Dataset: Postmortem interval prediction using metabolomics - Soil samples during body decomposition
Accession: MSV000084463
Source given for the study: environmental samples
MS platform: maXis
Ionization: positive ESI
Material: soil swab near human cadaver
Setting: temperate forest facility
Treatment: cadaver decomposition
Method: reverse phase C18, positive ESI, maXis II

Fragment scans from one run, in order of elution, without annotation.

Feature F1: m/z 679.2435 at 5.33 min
top: [365.1335]
high: [337.1031]
mid: [335.2179; 337.0471; 338.0998; 365.2062; 365.2346; 366.1357; 367.2063]
low: [363.2046; 367.1591; 677.3043; 677.3969]

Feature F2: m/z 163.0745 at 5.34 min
top: [105.0331; 163.0721]

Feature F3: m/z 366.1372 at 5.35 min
top: [366.1416]
mid: [97.0935; 107.0749; 149.0632; 151.0825; 156.0781; 177.1690; 181.1590; 197.1852; 236.8740; 240.1171; 243.1010; 247.2032; 249.1094; 279.1471; 309.0750; 319.2354; 319.8416; 341.1672; 350.2342; 364.1385; 364.1708]

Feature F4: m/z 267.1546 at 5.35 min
top: [267.1565]
mid: [81.0719; 99.0498; 99.0846; 130.9757; 155.1426; 163.1274; 166.0970; 171.0974; 205.1445; 211.0595; 215.0231; 221.0342; 223.1053; 233.2010; 249.1439; 249.1852; 250.1365; 262.0966; 265.1417; 265.1723]
low: [251.1578]

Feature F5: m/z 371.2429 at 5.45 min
top: [149.0619]
high: [97.1000; 126.1042; 165.0905; 201.1423; 227.1189; 273.1506; 369.2611]
mid: [97.0588; 127.0802; 189.1191; 199.1330; 213.0980; 227.0756; 233.1953; 249.0856; 259.1978; 290.1411; 325.2455; 356.0124; 369.1723; 369.2398]

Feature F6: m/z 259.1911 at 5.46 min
top: [189.1146; 259.1884]
high: [99.0829]
mid: [97.1040; 107.0904; 108.0826; 125.0998; 135.0810; 143.1008; 144.1163; 153.0986; 155.1044; 171.1008; 175.0626; 189.0853; 190.1045; 213.1787; 225.1275; 241.1620; 257.2427]
low: [190.0774; 240.1740]

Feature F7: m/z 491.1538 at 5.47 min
top: [334.0966]
high: [105.0331; 149.0612; 160.9934; 165.0850; 475.0927; 489.2490]
mid: [178.9875; 179.0384; 215.0269; 267.0406; 285.0589; 335.0906; 335.1904; 336.1810; 371.0886; 373.2195; 389.0920; 457.2518; 476.1180; 489.1831; 489.3025]

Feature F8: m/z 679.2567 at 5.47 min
top: [337.1043; 365.1354]
mid: [338.1052; 366.1358]
low: [365.2307; 367.1482; 677.4482]

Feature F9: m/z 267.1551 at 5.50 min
top: [267.1558]
mid: [85.0854; 99.0755; 109.0645; 139.0848; 140.1037; 155.1053; 173.1073; 198.9953; 211.0715; 231.1278; 248.2564; 249.1438; 249.1862; 250.1483; 250.1922; 251.1569; 251.1718]
low: [136.0985; 185.1001; 251.2095; 265.1090]

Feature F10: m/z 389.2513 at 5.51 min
top: [371.2410]
high: [201.1474; 227.1249; 245.1331]
mid: [125.0986; 171.1074; 189.0752; 189.1060; 202.1559; 228.1286; 371.1546; 372.2446; 373.2514; 387.2124]
low: [97.1010; 107.0837; 127.0859; 127.1160; 201.1018; 227.0725; 246.1413; 369.2591]

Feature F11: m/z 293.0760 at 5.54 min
top: [291.1883; 293.0744]
high: [135.0814; 165.0845; 277.2177]
mid: [99.0773; 111.0425; 125.0511; 131.0810; 135.1589; 149.0619; 153.0996; 165.1195; 183.0710; 193.0894; 219.1377; 237.0596; 247.2083; 265.1980; 275.1960; 277.1769]

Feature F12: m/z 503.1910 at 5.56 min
top: [149.0592]
mid: [105.0312; 150.0632; 193.0851; 293.0977; 337.1314]
low: [294.0914]
